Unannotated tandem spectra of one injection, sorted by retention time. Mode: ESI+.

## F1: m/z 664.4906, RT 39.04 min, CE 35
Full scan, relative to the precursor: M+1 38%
291.201 (63), 508.312 (35), 552.433 (999), 596.265 (24), 608.468 (59), 620.265 (64), 621.457 (27), 636.242 (38), 646.319 (94), 649.345 (28)

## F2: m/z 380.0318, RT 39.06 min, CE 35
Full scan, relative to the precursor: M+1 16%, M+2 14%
311.914 (999)

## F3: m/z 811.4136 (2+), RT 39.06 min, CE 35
666.120 (134), 680.125 (491), 680.872 (114), 722.751 (111), 736.690 (999), 737.480 (256), 788.469 (171), 793.810 (84), 1164.564 (127), 1165.601 (134)

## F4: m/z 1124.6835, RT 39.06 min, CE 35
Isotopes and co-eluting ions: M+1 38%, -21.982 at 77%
994.537 (66), 995.603 (64), 1037.650 (25), 1038.687 (38), 1065.624 (781), 1066.621 (999), 1095.564 (28), 1096.725 (35), 1105.636 (179), 1106.630 (240)

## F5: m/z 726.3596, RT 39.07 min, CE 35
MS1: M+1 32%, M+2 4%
371.682 (136), 584.426 (68), 596.167 (111), 609.020 (188), 613.397 (999), 614.470 (246), 627.386 (436), 628.542 (159), 707.327 (301), 708.323 (129)

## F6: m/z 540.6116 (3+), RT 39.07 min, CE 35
258.539 (999), 264.002 (782), 269.143 (810), 270.519 (748), 289.346 (748), 397.125 (713), 444.500 (966), 491.439 (725), 497.052 (981), 678.992 (733)

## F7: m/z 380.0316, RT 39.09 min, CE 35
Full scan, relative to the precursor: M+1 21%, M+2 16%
311.975 (999)

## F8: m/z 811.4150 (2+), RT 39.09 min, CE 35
666.584 (140), 680.150 (489), 680.940 (132), 722.724 (133), 736.672 (999), 737.588 (300), 788.255 (205), 788.968 (74), 1164.595 (124), 1165.563 (176)

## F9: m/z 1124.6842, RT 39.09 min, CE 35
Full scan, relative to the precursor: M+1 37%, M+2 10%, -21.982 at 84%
994.594 (73), 995.735 (69), 1037.651 (48), 1038.684 (38), 1065.642 (999), 1066.661 (956), 1095.693 (36), 1096.718 (40), 1105.667 (224), 1106.659 (237)

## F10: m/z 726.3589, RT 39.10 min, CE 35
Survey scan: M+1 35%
585.414 (64), 596.354 (101), 609.323 (105), 613.441 (999), 614.513 (167), 627.496 (515), 628.363 (275), 706.892 (85), 707.514 (132), 708.463 (220)

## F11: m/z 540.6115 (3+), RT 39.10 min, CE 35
194.926 (366), 230.264 (365), 297.396 (625), 384.286 (574), 436.016 (628), 441.261 (471), 491.348 (999), 577.999 (315), 764.348 (405), 885.553 (330)

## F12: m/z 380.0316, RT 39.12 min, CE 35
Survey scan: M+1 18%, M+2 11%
311.950 (999)

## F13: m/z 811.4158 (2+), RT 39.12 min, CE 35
666.037 (194), 680.060 (659), 680.907 (114), 722.672 (131), 736.339 (839), 736.998 (999), 788.181 (270), 793.243 (113), 1164.544 (232), 1165.595 (175)

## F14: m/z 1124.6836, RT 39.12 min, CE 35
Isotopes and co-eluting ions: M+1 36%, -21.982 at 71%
994.549 (41), 995.589 (83), 1037.669 (21), 1038.741 (38), 1065.625 (548), 1066.654 (999), 1095.598 (28), 1096.643 (43), 1105.666 (117), 1106.639 (239)

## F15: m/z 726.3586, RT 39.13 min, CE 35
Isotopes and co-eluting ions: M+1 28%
371.409 (96), 433.789 (84), 584.270 (65), 596.337 (230), 613.416 (999), 614.478 (140), 627.279 (583), 628.148 (126), 707.425 (156), 708.427 (134)

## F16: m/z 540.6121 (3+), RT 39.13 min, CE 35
232.025 (380), 327.323 (739), 369.261 (355), 404.814 (442), 406.070 (545), 448.404 (407), 464.209 (580), 465.288 (923), 522.304 (592), 523.297 (999)

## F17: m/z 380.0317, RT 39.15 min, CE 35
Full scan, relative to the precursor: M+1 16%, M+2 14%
311.953 (999)

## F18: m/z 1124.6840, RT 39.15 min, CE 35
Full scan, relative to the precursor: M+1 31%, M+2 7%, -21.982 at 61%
994.550 (79), 995.668 (61), 1037.629 (33), 1038.695 (44), 1065.701 (999), 1066.629 (878), 1095.638 (37), 1096.702 (33), 1105.636 (203), 1106.646 (248)

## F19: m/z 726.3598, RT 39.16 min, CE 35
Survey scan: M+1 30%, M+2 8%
422.277 (101), 488.421 (87), 596.320 (280), 609.089 (143), 612.947 (378), 613.580 (999), 627.313 (599), 628.454 (213), 707.448 (395), 708.320 (436)

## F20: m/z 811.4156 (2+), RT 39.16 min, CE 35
666.091 (144), 680.095 (468), 680.957 (149), 722.740 (113), 736.679 (999), 737.463 (307), 788.244 (217), 793.824 (84), 1164.554 (128), 1165.617 (169)

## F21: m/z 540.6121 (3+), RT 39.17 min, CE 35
241.208 (217), 305.452 (246), 327.028 (373), 348.341 (252), 366.489 (251), 491.234 (624), 522.059 (550), 523.179 (999), 524.651 (324), 671.931 (339)

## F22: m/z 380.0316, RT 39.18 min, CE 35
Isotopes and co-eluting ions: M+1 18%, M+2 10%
311.929 (999)

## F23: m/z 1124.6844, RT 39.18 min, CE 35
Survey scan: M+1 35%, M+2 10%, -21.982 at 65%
994.624 (76), 995.630 (57), 1037.665 (32), 1038.647 (33), 1065.693 (981), 1066.642 (999), 1095.657 (37), 1096.650 (37), 1105.686 (228), 1106.685 (230)

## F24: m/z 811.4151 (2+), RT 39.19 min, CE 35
666.166 (151), 679.814 (291), 680.486 (440), 722.724 (219), 736.309 (532), 737.055 (999), 788.235 (226), 1065.504 (88), 1164.559 (170), 1165.560 (151)

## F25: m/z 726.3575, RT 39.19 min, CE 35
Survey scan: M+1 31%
371.120 (116), 491.814 (99), 596.415 (126), 609.334 (208), 612.920 (149), 613.549 (999), 627.369 (560), 628.473 (229), 707.332 (346), 708.406 (132)

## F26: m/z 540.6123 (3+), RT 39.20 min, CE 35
258.968 (627), 282.305 (688), 322.300 (568), 327.409 (326), 328.862 (383), 441.938 (999), 511.993 (934), 522.502 (953), 523.211 (562), 525.887 (962)

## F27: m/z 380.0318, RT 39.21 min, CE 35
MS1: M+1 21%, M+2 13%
311.958 (999)

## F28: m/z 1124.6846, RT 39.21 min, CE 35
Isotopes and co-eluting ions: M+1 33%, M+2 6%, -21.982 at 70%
994.575 (58), 995.656 (77), 1037.656 (25), 1038.662 (40), 1065.606 (739), 1066.616 (999), 1095.538 (22), 1096.783 (36), 1105.672 (169), 1106.655 (256)

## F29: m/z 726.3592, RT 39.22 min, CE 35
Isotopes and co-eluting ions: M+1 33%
579.395 (130), 608.836 (133), 609.489 (160), 613.376 (999), 614.375 (130), 627.519 (180), 628.263 (142), 681.138 (142), 707.165 (214), 708.416 (321)

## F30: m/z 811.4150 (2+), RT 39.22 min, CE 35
666.463 (95), 680.101 (618), 681.037 (150), 722.714 (167), 736.351 (520), 737.023 (999), 788.616 (204), 793.252 (96), 1164.546 (223), 1165.582 (159)

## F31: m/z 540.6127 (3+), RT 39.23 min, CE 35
195.525 (487), 291.142 (333), 312.910 (379), 327.434 (433), 404.990 (440), 416.337 (792), 427.186 (322), 511.332 (744), 522.320 (675), 523.326 (999)

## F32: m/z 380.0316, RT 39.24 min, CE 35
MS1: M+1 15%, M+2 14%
311.952 (999)

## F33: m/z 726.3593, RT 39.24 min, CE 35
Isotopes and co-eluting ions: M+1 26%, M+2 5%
333.105 (149), 564.233 (325), 596.372 (126), 609.353 (351), 613.381 (999), 614.436 (236), 627.489 (335), 628.377 (119), 707.285 (225), 708.191 (357)

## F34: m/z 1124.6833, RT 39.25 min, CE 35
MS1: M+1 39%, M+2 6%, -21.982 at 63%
994.569 (82), 995.667 (57), 1037.664 (35), 1038.687 (34), 1065.684 (999), 1066.638 (836), 1095.642 (36), 1096.686 (29), 1105.688 (231), 1106.644 (211)

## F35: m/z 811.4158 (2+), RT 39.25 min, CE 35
666.120 (107), 679.805 (214), 680.472 (304), 722.714 (92), 736.644 (999), 737.656 (186), 788.565 (164), 793.436 (73), 1164.565 (115), 1165.575 (93)

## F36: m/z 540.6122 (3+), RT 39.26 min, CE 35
252.398 (299), 277.173 (299), 287.248 (312), 415.414 (506), 443.079 (384), 462.297 (813), 471.890 (408), 501.727 (999), 522.939 (590), 523.644 (739)

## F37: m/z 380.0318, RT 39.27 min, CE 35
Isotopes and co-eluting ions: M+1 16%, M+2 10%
311.935 (999)

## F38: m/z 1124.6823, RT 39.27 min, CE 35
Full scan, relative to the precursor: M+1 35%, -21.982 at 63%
864.564 (25), 994.592 (54), 995.557 (70), 1038.685 (41), 1065.676 (686), 1066.652 (999), 1095.653 (25), 1096.668 (40), 1105.663 (133), 1106.665 (250)

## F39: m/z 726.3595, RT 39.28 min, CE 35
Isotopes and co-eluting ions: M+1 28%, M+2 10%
470.152 (131), 584.276 (93), 596.456 (163), 608.152 (122), 613.367 (999), 614.357 (134), 627.472 (358), 628.343 (182), 707.382 (222), 708.364 (387)

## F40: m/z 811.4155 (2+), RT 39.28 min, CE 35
666.136 (152), 680.176 (671), 680.937 (131), 723.119 (110), 736.302 (519), 737.029 (999), 788.159 (204), 793.429 (120), 1164.559 (161), 1165.622 (185)

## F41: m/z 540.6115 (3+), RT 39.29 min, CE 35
484.006 (58), 491.497 (122), 498.469 (83), 509.889 (77), 522.537 (113), 523.661 (58), 524.566 (76), 736.252 (288), 736.970 (999), 1065.672 (49)

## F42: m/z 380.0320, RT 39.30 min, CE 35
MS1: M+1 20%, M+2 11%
311.954 (999)

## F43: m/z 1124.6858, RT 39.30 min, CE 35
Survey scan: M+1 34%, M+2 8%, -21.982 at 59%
994.601 (85), 995.594 (73), 1037.652 (38), 1038.714 (37), 1065.663 (999), 1066.678 (998), 1095.686 (38), 1096.679 (35), 1105.641 (258), 1106.698 (275)

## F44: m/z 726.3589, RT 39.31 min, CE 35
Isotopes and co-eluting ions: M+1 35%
333.261 (67), 564.449 (142), 596.277 (77), 609.524 (105), 613.438 (999), 614.434 (186), 627.541 (295), 628.475 (138), 707.146 (187), 708.220 (246)

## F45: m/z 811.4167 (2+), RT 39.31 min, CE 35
666.114 (163), 680.113 (671), 681.082 (152), 722.714 (152), 736.349 (597), 737.017 (999), 788.175 (215), 793.186 (96), 1164.523 (198), 1165.614 (161)

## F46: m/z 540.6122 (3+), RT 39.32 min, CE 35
217.247 (676), 239.399 (519), 271.496 (411), 314.422 (397), 327.262 (773), 464.586 (486), 469.612 (380), 512.537 (851), 521.391 (410), 736.636 (999)

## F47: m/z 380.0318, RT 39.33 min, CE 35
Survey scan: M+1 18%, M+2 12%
311.921 (999)

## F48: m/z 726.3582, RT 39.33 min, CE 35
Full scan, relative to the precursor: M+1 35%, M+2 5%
362.267 (122), 564.565 (136), 585.579 (235), 596.557 (134), 609.188 (127), 613.477 (999), 614.509 (270), 627.351 (451), 628.561 (110), 708.317 (659)

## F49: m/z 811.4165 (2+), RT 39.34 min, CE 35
665.846 (91), 679.803 (303), 680.510 (310), 722.556 (100), 736.599 (999), 737.452 (198), 787.794 (85), 788.525 (149), 1164.538 (178), 1165.488 (107)

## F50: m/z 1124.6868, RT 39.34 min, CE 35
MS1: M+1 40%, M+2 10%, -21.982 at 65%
994.541 (56), 995.615 (55), 1037.640 (28), 1038.734 (32), 1065.668 (796), 1066.631 (999), 1095.795 (27), 1096.713 (34), 1105.609 (153), 1106.635 (237)

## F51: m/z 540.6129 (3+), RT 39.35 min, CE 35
209.071 (236), 260.151 (789), 396.072 (480), 409.586 (248), 428.659 (284), 482.365 (999), 496.396 (601), 509.614 (836), 523.404 (661), 784.382 (353)

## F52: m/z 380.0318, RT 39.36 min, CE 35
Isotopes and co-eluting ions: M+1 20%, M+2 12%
311.925 (999)

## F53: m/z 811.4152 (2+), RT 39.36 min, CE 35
666.088 (106), 680.076 (471), 681.020 (105), 722.539 (126), 736.614 (999), 737.477 (176), 787.894 (109), 788.566 (114), 1164.534 (156), 1165.583 (87)

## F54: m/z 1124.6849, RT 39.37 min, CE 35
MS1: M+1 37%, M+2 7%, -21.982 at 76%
994.622 (80), 995.642 (70), 1037.631 (33), 1038.686 (34), 1065.702 (999), 1066.639 (972), 1095.643 (29), 1096.649 (33), 1105.694 (216), 1106.669 (258)

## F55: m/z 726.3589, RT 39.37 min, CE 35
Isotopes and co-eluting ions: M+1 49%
442.090 (123), 487.056 (156), 564.290 (232), 596.474 (163), 613.299 (999), 614.248 (507), 627.457 (672), 628.456 (154), 707.392 (282), 708.641 (143)

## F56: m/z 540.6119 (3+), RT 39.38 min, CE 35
224.371 (120), 267.053 (137), 452.808 (129), 457.674 (163), 482.311 (224), 484.516 (110), 581.923 (155), 698.988 (140), 736.315 (999), 985.333 (137)

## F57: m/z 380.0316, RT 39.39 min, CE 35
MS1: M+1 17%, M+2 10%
311.988 (999)

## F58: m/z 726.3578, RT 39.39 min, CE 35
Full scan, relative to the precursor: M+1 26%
371.315 (90), 564.430 (74), 597.643 (76), 609.477 (101), 613.408 (999), 614.484 (94), 627.501 (317), 628.363 (65), 707.504 (68), 708.426 (255)

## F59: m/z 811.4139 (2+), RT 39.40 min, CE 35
666.110 (115), 680.105 (501), 723.093 (75), 736.611 (999), 737.473 (176), 787.858 (117), 788.589 (121), 1065.499 (61), 1164.465 (141), 1165.518 (115)

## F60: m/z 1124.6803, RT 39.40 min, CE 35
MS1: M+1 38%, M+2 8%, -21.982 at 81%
864.565 (27), 994.591 (80), 995.704 (65), 1037.614 (29), 1038.617 (33), 1065.658 (999), 1066.650 (980), 1096.737 (38), 1105.698 (237), 1106.631 (239)

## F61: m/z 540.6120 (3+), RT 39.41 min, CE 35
262.385 (322), 279.225 (281), 327.079 (454), 370.174 (621), 404.675 (726), 421.487 (266), 423.337 (280), 449.261 (408), 522.083 (999), 523.142 (601)

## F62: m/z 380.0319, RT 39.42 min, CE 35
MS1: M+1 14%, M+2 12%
311.937 (999)

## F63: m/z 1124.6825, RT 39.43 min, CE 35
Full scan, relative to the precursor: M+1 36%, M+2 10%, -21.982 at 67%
994.629 (66), 995.651 (50), 1037.670 (33), 1038.763 (29), 1065.713 (999), 1066.625 (814), 1095.723 (37), 1096.688 (27), 1105.687 (221), 1106.748 (194)

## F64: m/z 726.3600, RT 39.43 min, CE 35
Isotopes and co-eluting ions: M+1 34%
334.217 (131), 564.423 (259), 609.408 (147), 613.448 (999), 614.499 (174), 627.684 (678), 669.928 (129), 685.633 (104), 707.277 (302), 708.487 (198)

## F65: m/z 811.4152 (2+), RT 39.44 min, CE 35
666.174 (115), 679.825 (221), 680.502 (395), 722.679 (117), 736.650 (999), 737.539 (279), 788.141 (157), 793.467 (88), 1164.547 (145), 1165.541 (146)

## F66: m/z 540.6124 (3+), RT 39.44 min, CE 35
491.506 (216), 509.658 (68), 520.054 (33), 522.585 (54), 524.238 (35), 525.732 (37), 527.720 (98), 727.910 (49), 736.675 (999), 809.521 (32)

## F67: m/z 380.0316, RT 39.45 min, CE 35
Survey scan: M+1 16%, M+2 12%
311.940 (999)

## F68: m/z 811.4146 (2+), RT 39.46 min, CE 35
666.056 (107), 680.139 (433), 681.009 (113), 722.674 (105), 736.612 (999), 737.443 (217), 788.251 (144), 793.681 (95), 1164.563 (122), 1165.635 (121)

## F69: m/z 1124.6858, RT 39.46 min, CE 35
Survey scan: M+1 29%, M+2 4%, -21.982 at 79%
994.540 (37), 995.532 (75), 1038.771 (33), 1065.621 (422), 1066.609 (999), 1096.706 (36), 1105.654 (102), 1106.627 (261)

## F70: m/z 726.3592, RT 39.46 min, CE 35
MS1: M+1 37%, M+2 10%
546.421 (82), 576.259 (69), 596.445 (129), 609.330 (171), 613.325 (999), 614.478 (227), 627.557 (277), 628.460 (91), 707.441 (256), 708.473 (250)

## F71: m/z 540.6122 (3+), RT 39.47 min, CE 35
477.021 (46), 484.232 (52), 491.633 (170), 495.026 (38), 509.971 (91), 512.154 (41), 522.490 (48), 526.041 (84), 680.169 (53), 736.679 (999)

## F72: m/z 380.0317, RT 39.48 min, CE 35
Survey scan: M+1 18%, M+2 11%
311.926 (999)

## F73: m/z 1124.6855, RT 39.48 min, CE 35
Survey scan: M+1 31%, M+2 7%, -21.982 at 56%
994.602 (68), 995.676 (84), 1037.664 (28), 1038.649 (36), 1065.693 (904), 1066.639 (999), 1095.549 (26), 1096.661 (37), 1105.691 (207), 1106.663 (249)

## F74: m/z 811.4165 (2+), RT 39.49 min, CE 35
666.155 (152), 679.820 (250), 680.500 (477), 722.618 (134), 736.308 (608), 737.141 (999), 788.179 (255), 793.658 (123), 1164.558 (167), 1165.605 (163)

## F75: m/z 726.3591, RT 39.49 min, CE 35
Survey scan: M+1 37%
470.729 (85), 487.231 (77), 564.316 (82), 596.329 (170), 613.446 (999), 614.334 (164), 627.363 (282), 628.516 (80), 707.364 (240), 708.265 (95)

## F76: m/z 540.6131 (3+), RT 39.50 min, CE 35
287.364 (524), 360.763 (515), 440.363 (678), 467.521 (860), 479.335 (611), 498.305 (823), 512.697 (875), 518.852 (999), 522.746 (994), 523.446 (496)

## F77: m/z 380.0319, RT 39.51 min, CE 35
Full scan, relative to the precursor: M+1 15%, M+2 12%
311.969 (999)

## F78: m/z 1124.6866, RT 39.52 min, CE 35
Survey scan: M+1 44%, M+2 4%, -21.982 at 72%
994.746 (46), 995.645 (63), 1037.610 (23), 1038.624 (36), 1065.669 (588), 1066.613 (999), 1095.669 (21), 1096.745 (37), 1105.672 (154), 1106.659 (219)

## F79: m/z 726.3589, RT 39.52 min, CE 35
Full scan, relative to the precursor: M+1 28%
260.198 (136), 372.391 (120), 445.061 (224), 584.350 (149), 596.492 (129), 613.393 (999), 627.328 (650), 631.415 (197), 707.303 (417), 708.442 (466)

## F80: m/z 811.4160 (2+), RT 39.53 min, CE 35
666.073 (126), 680.128 (457), 680.974 (99), 722.602 (124), 736.618 (999), 737.438 (184), 788.165 (194), 1164.544 (150), 1165.597 (101), 1221.578 (73)

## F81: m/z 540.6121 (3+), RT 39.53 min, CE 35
181.242 (496), 327.203 (643), 378.813 (684), 440.624 (378), 462.169 (451), 471.266 (294), 496.651 (419), 522.548 (999), 670.910 (380), 735.338 (818)

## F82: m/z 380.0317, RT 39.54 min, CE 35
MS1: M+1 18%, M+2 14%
311.929 (999)

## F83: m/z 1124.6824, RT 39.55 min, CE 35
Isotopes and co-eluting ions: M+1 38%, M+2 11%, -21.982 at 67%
994.550 (68), 995.714 (75), 1037.562 (33), 1038.593 (41), 1065.667 (999), 1066.647 (966), 1095.653 (32), 1096.745 (34), 1105.693 (237), 1106.645 (268)

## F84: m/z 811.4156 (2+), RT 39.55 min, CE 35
666.501 (114), 680.157 (481), 681.044 (112), 723.116 (111), 736.645 (999), 737.481 (236), 788.562 (183), 1065.505 (71), 1164.579 (161), 1165.588 (126)

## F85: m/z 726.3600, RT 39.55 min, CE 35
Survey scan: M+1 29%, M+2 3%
564.579 (112), 596.462 (439), 609.488 (153), 613.541 (999), 614.608 (296), 627.359 (685), 631.809 (113), 694.260 (148), 707.292 (477), 708.352 (306)

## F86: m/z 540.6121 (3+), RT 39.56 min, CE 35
303.432 (217), 304.062 (347), 393.026 (348), 470.050 (424), 476.026 (536), 481.635 (999), 482.973 (601), 522.611 (487), 680.553 (315), 736.376 (482)

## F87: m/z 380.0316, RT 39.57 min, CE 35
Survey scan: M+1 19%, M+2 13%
311.882 (999)

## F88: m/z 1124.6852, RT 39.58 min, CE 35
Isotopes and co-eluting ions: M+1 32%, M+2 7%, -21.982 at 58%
994.577 (81), 995.612 (60), 1037.691 (35), 1038.759 (33), 1065.714 (999), 1066.663 (918), 1095.649 (35), 1096.744 (38), 1105.753 (250), 1106.696 (228)

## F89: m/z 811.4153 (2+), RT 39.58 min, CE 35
666.602 (90), 680.196 (466), 680.896 (94), 722.772 (98), 736.646 (999), 737.459 (250), 788.183 (183), 789.019 (84), 1164.554 (110), 1165.597 (146)

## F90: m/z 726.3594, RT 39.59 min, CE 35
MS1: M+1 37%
564.460 (81), 595.284 (75), 596.514 (105), 608.929 (103), 613.383 (999), 614.317 (104), 627.435 (557), 628.480 (146), 707.295 (330), 708.129 (286)

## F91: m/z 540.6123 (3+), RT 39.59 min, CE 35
207.218 (136), 327.331 (137), 491.412 (133), 497.545 (160), 509.792 (162), 522.330 (90), 523.412 (121), 679.730 (92), 736.339 (999), 736.963 (517)

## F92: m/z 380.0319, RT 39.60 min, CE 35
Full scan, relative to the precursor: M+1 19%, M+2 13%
311.974 (999)

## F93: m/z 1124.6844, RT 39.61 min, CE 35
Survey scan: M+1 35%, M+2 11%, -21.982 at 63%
994.786 (52), 995.676 (70), 1037.578 (29), 1038.724 (45), 1065.622 (586), 1066.655 (999), 1096.705 (34), 1105.656 (149), 1106.623 (233)

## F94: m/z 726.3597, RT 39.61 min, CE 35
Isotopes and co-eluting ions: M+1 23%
329.202 (86), 584.391 (107), 596.542 (197), 609.454 (101), 613.349 (999), 614.398 (198), 627.315 (448), 627.988 (82), 707.299 (192), 708.344 (275)

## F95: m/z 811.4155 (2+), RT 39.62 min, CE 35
666.119 (123), 680.073 (467), 681.006 (108), 722.666 (137), 736.577 (999), 737.473 (171), 788.194 (177), 1065.562 (73), 1164.502 (158), 1165.517 (101)

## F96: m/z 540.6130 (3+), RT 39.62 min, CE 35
233.462 (310), 260.271 (370), 327.306 (999), 352.329 (240), 431.534 (321), 464.135 (289), 496.125 (316), 511.129 (165), 513.267 (377), 522.367 (930)

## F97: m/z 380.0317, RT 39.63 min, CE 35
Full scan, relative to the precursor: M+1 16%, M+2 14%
311.955 (999)

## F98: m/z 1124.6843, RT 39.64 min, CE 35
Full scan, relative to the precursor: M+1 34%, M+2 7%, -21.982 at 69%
994.623 (57), 995.688 (67), 1037.764 (26), 1038.693 (37), 1065.665 (681), 1066.622 (999), 1095.707 (24), 1096.723 (32), 1105.792 (175), 1106.697 (234)

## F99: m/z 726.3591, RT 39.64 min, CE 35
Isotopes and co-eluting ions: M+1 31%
445.117 (98), 526.510 (96), 585.273 (90), 609.454 (99), 613.441 (999), 614.455 (218), 627.426 (562), 628.457 (175), 707.315 (292), 708.094 (96)

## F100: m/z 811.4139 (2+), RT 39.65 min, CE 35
666.496 (88), 680.113 (424), 680.999 (100), 722.688 (127), 736.636 (999), 737.533 (160), 787.808 (87), 788.548 (126), 1164.533 (129), 1165.590 (113)

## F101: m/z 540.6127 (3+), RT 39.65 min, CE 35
224.351 (297), 349.351 (616), 431.446 (288), 457.384 (251), 469.485 (285), 482.043 (233), 522.491 (390), 531.892 (999), 713.258 (284), 747.372 (312)

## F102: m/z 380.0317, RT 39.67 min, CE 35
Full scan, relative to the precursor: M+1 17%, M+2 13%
311.954 (999)

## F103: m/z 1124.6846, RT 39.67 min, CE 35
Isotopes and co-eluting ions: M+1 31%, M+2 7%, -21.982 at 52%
994.543 (70), 995.653 (55), 1037.607 (33), 1038.696 (50), 1065.626 (979), 1066.660 (999), 1095.627 (35), 1096.599 (31), 1105.635 (224), 1106.641 (250)

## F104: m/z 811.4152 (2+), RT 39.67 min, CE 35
665.892 (103), 680.070 (568), 680.909 (95), 722.596 (111), 736.594 (999), 737.464 (184), 787.811 (102), 788.603 (103), 1164.517 (159), 1165.611 (117)

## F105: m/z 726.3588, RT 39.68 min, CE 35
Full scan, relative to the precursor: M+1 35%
332.925 (155), 609.748 (156), 613.316 (999), 614.415 (196), 627.404 (575), 628.719 (251), 681.392 (130), 685.288 (165), 707.416 (251), 708.639 (123)

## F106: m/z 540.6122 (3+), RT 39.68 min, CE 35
210.311 (469), 314.337 (368), 327.258 (902), 396.839 (856), 410.190 (999), 451.344 (365), 485.442 (440), 498.177 (422), 522.567 (903), 680.068 (936)

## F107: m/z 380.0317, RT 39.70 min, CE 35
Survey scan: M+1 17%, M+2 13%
311.925 (999)

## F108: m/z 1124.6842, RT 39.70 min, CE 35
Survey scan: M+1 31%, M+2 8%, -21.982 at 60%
863.483 (33), 994.634 (54), 995.643 (51), 1037.621 (31), 1038.738 (50), 1065.687 (858), 1066.674 (999), 1096.689 (42), 1105.699 (209), 1106.756 (246)

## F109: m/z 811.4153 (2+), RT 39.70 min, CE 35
680.097 (525), 680.983 (105), 723.007 (77), 736.610 (999), 737.499 (236), 788.184 (195), 1065.475 (79), 1164.490 (188), 1165.571 (122), 1221.634 (85)

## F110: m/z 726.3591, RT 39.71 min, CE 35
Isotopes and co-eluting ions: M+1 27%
469.209 (130), 596.051 (97), 609.438 (148), 613.351 (999), 614.298 (312), 627.397 (375), 628.508 (221), 685.507 (105), 707.518 (278), 708.534 (98)

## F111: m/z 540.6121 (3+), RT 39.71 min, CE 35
240.992 (176), 327.308 (332), 375.476 (281), 464.588 (184), 497.799 (186), 503.531 (285), 504.360 (199), 520.227 (161), 522.298 (252), 736.401 (999)

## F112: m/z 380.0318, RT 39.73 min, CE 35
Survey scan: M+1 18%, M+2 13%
311.911 (999)

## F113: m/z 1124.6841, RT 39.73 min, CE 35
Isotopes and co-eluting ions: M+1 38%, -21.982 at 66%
994.622 (76), 995.658 (78), 1037.638 (27), 1038.639 (42), 1065.666 (864), 1066.662 (999), 1095.609 (29), 1096.642 (35), 1105.612 (215), 1106.600 (259)

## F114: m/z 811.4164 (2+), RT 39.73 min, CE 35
666.092 (177), 679.821 (419), 680.512 (526), 722.699 (173), 736.270 (812), 737.026 (999), 788.197 (246), 801.846 (126), 1164.531 (239), 1165.557 (176)

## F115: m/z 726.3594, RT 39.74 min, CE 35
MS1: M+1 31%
584.596 (205), 595.084 (179), 596.410 (93), 613.449 (999), 614.680 (94), 627.319 (367), 631.558 (104), 689.308 (77), 707.011 (305), 708.447 (534)

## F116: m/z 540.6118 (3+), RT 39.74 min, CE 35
308.856 (239), 310.270 (330), 313.196 (307), 386.408 (289), 439.099 (256), 485.498 (415), 510.932 (248), 522.576 (999), 523.333 (315), 524.438 (498)

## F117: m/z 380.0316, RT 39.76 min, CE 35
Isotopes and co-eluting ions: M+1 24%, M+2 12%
311.960 (999)

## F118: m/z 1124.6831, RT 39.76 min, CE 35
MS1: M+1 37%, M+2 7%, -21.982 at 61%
994.599 (86), 995.729 (53), 1037.593 (32), 1038.643 (38), 1065.675 (999), 1066.612 (804), 1095.655 (33), 1096.710 (31), 1105.676 (235), 1106.655 (213)

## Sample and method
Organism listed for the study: Brassica oleracea var. capitata
MS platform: LTQ-FT (Thermo Fisher Scientific)
Sample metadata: cultivar: Kanroku; tissue: leaf; organism: Brassica oleracea var. capitata
Project: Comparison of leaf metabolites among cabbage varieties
